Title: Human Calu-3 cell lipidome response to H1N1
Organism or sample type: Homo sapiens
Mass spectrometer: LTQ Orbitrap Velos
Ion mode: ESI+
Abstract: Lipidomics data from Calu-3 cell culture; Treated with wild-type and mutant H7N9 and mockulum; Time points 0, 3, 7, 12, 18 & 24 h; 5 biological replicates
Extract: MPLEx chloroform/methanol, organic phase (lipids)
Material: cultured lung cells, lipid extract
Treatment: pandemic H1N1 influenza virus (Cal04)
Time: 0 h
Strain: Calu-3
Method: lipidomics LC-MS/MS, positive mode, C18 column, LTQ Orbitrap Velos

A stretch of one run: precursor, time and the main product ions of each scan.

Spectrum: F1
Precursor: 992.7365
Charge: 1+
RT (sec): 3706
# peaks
933.5466 -> 100
934.6156 -> 54
992.7361 -> 27
974.1296 -> 24
809.5590 -> 22
388.0935 -> 15
389.0757 -> 11
780.6484 -> 10
667.7966 -> 10
330.9442 -> 9
932.5378 -> 8
829.8347 -> 8
549.3854 -> 7
956.5321 -> 7
562.1853 -> 7
677.7567 -> 7
651.3059 -> 6
950.9458 -> 6
510.3583 -> 6
974.8853 -> 6
817.5935 -> 5
808.5731 -> 5

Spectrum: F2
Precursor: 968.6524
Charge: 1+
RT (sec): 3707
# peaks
950.7285 -> 100
908.1906 -> 69
626.7489 -> 60
947.9015 -> 57
949.7074 -> 55
644.9269 -> 54
911.7668 -> 46
632.8382 -> 40
614.6124 -> 31
466.4570 -> 30
628.6991 -> 26
908.8549 -> 25
617.7506 -> 21
774.7502 -> 18
489.2196 -> 18
942.4060 -> 18
704.6326 -> 15
910.9957 -> 14
276.2501 -> 14
924.3959 -> 12
385.8583 -> 11
793.7560 -> 11

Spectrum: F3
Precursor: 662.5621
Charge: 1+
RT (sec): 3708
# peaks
341.3002 -> 100
203.1761 -> 20
269.2233 -> 13
287.2326 -> 13
361.2671 -> 12
119.0835 -> 8
133.0991 -> 8
95.0842 -> 8
171.1155 -> 6
189.1596 -> 5
109.0993 -> 5
121.0995 -> 5
185.1296 -> 4
105.0682 -> 4

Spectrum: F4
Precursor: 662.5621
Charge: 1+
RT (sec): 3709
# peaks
645.6311 -> 100
341.2839 -> 97
607.4762 -> 17
287.2303 -> 15
627.6304 -> 9
269.2559 -> 8
361.2410 -> 8

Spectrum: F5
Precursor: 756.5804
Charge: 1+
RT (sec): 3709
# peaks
393.3313 -> 100
365.3004 -> 60
367.3157 -> 38
337.2693 -> 22
364.2565 -> 17
339.2847 -> 16
392.2873 -> 12
95.0844 -> 12
109.0998 -> 9
266.2805 -> 8
121.0996 -> 7
97.1000 -> 6
390.2719 -> 6
135.1150 -> 5
123.1153 -> 5
294.3115 -> 4
273.2539 -> 4

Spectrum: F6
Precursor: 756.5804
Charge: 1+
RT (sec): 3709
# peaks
364.2544 -> 100
392.3075 -> 83
393.3642 -> 43
390.3111 -> 40
738.6395 -> 39
420.3595 -> 25
365.3204 -> 24
418.3383 -> 18
367.3427 -> 11
337.2588 -> 6
615.7133 -> 4

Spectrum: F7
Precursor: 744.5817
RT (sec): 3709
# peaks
184.0707 -> 100
339.2846 -> 11
367.3157 -> 11
603.5260 -> 5

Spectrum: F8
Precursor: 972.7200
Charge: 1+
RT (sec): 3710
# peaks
264.2646 -> 100
252.2650 -> 20
630.6088 -> 20
282.2749 -> 9
632.6246 -> 9
648.6184 -> 6
618.6097 -> 5
384.3781 -> 5

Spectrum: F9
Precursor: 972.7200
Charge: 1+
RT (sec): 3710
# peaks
630.6565 -> 100
648.6559 -> 88
810.7130 -> 33
632.6874 -> 11
618.6507 -> 7
792.6747 -> 5
264.1969 -> 5

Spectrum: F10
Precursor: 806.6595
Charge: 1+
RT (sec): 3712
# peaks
387.2841 -> 100
184.0706 -> 52
361.2691 -> 46
420.3189 -> 21
446.3336 -> 18
322.3414 -> 16
492.3734 -> 15
348.3570 -> 13
95.0842 -> 12
121.0994 -> 12
119.0837 -> 11
133.0994 -> 11
105.0687 -> 10
107.0844 -> 10
203.1767 -> 10
806.6646 -> 10
131.0839 -> 9
415.3125 -> 8
91.0533 -> 8
93.0687 -> 7
129.0523 -> 7
135.1150 -> 6

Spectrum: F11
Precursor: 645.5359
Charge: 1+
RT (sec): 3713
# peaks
287.2329 -> 100
288.2361 -> 91
342.3039 -> 58
341.3005 -> 58
269.2226 -> 49
203.1763 -> 46
270.2257 -> 44
189.1610 -> 35
204.1796 -> 26
175.1455 -> 24
259.2381 -> 21
190.1643 -> 20
260.2418 -> 20
95.0843 -> 16
119.0839 -> 16
133.0993 -> 16
362.2715 -> 16
121.0995 -> 14
361.2690 -> 13
185.1296 -> 13
161.1303 -> 12
109.0998 -> 12

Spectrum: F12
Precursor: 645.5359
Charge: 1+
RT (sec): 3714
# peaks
628.6396 -> 100
288.2144 -> 98
287.1680 -> 87
342.3062 -> 62
341.2594 -> 50
270.2769 -> 19
269.2747 -> 19
362.3811 -> 18
361.3453 -> 14
203.1512 -> 12
259.2040 -> 10
629.5693 -> 6
189.1709 -> 6
204.2520 -> 6
185.1200 -> 5
213.0949 -> 4
190.1545 -> 4
359.3466 -> 4

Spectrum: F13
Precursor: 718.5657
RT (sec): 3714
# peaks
184.0497 -> 100
654.7184 -> 36
675.2949 -> 20
695.0416 -> 19
573.7368 -> 14
461.5092 -> 14
435.3342 -> 13
699.9189 -> 10
375.1642 -> 9
454.1379 -> 8
183.0696 -> 8
397.3906 -> 7
465.4423 -> 4

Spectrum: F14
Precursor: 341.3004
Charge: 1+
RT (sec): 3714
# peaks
341.3002 -> 100
95.0843 -> 15
285.2746 -> 11
109.0997 -> 10
97.0999 -> 8
123.1151 -> 6
111.1153 -> 3
267.2650 -> 2
137.1304 -> 2
103.0740 -> 2
135.1148 -> 1
249.2543 -> 1
121.0993 -> 1
125.1303 -> 1
324.9808 -> 1
117.0893 -> 1
151.1458 -> 1
149.1301 -> 1
139.1096 -> 1
173.1516 -> 1

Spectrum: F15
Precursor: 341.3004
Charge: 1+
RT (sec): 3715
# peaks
285.2444 -> 100
267.2327 -> 52
109.1457 -> 17
95.1050 -> 16
97.0707 -> 15
123.1635 -> 15
249.2927 -> 14
111.1184 -> 11
137.0825 -> 8
151.0289 -> 6
125.1579 -> 5

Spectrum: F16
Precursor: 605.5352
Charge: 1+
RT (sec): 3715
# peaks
95.0844 -> 100
109.0998 -> 67
121.0996 -> 52
97.1000 -> 50
135.1150 -> 44
123.1152 -> 27
107.0842 -> 22
93.0688 -> 22
111.1154 -> 21
149.1305 -> 18
96.0877 -> 15
605.5406 -> 15
122.1029 -> 13
136.1184 -> 12
265.2490 -> 11
137.1304 -> 9
110.1031 -> 9
247.2385 -> 9
98.1033 -> 7
151.1458 -> 7
163.1459 -> 7
150.1338 -> 5

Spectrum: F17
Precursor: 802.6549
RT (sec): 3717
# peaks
183.9594 -> 100
184.9827 -> 16
802.6636 -> 14
759.7061 -> 12
661.7029 -> 9

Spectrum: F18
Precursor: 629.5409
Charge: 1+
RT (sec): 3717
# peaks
313.2483 -> 100
629.5411 -> 53
387.2842 -> 25
201.1608 -> 24
295.2380 -> 21
215.1763 -> 20
331.2584 -> 11
173.1300 -> 10
159.1145 -> 10
187.1453 -> 10
145.0992 -> 9
131.0838 -> 9
203.1764 -> 8
161.1302 -> 7
135.1150 -> 7
133.0993 -> 7
95.0844 -> 7
229.1915 -> 7
175.1455 -> 6
121.0995 -> 6
147.1147 -> 6
213.1606 -> 6

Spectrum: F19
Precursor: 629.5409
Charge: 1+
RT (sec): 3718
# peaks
611.5797 -> 100
389.3031 -> 87
387.3105 -> 69
313.2346 -> 64
295.2058 -> 20
215.0945 -> 8
369.3347 -> 7
201.1177 -> 7
331.2161 -> 6
537.6144 -> 5
287.2521 -> 5

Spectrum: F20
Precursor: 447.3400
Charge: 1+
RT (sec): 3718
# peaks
149.0210 -> 100
447.3347 -> 43
349.3605 -> 37
348.3499 -> 4
257.2637 -> 4
265.9519 -> 4

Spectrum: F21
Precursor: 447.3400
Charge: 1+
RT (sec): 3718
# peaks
349.3943 -> 100
348.2701 -> 24
95.0784 -> 11
149.0901 -> 9
161.9779 -> 7
429.2602 -> 7
353.3607 -> 6

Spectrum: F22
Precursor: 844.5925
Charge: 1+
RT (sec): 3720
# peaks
788.4379 -> 100
785.6227 -> 89
721.6637 -> 32
821.0654 -> 15
784.1444 -> 13
647.0099 -> 13
506.4655 -> 13
826.0004 -> 13
787.5718 -> 12
661.7751 -> 12
762.9626 -> 10
827.7737 -> 8
826.6359 -> 8
789.5682 -> 7
593.5507 -> 7
802.6361 -> 6
676.4630 -> 6
786.6692 -> 6
659.7889 -> 5
562.6833 -> 5
441.2898 -> 5
731.5345 -> 5

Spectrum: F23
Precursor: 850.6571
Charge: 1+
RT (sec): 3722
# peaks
184.0153 -> 100
791.6238 -> 33
667.6063 -> 5

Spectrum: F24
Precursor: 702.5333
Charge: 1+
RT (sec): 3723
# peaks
364.3027 -> 100
339.2134 -> 29
684.5735 -> 25
685.5601 -> 7
392.3407 -> 5
503.5124 -> 5

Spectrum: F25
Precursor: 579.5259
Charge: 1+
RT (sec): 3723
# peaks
266.2802 -> 100
97.0999 -> 58
95.0843 -> 58
579.5206 -> 52
109.0998 -> 39
267.2834 -> 38
561.5707 -> 36
296.2903 -> 31
123.1152 -> 26
121.0993 -> 26
111.1153 -> 25
310.3061 -> 25
312.3215 -> 23
560.5682 -> 21
135.1148 -> 18
313.3205 -> 15
284.2910 -> 14
149.1303 -> 13
311.2521 -> 12
137.1308 -> 11
237.2176 -> 11
219.2079 -> 10

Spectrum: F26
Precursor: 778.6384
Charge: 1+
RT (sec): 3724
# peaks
184.0706 -> 100
186.0748 -> 44
185.0742 -> 43
120.9644 -> 16
164.0059 -> 12
187.0785 -> 10
124.9982 -> 7
95.0843 -> 4

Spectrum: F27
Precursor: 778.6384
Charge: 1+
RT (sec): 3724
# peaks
735.5814 -> 100
183.9873 -> 17
637.5153 -> 12
185.0581 -> 12
654.6895 -> 10
392.3191 -> 9
186.0896 -> 8
655.6211 -> 6
414.2635 -> 5
386.3814 -> 4

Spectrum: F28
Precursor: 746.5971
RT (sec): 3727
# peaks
184.0186 -> 100
728.9103 -> 5
478.4089 -> 5

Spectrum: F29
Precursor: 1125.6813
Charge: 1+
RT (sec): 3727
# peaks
1011.6708 -> 100
955.4471 -> 86
899.5291 -> 21
1067.9309 -> 15
1067.2001 -> 13
1074.0669 -> 5
947.9769 -> 5

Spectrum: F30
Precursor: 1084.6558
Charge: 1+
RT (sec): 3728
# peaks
1067.6622 -> 100
1011.6510 -> 29
1068.8834 -> 5
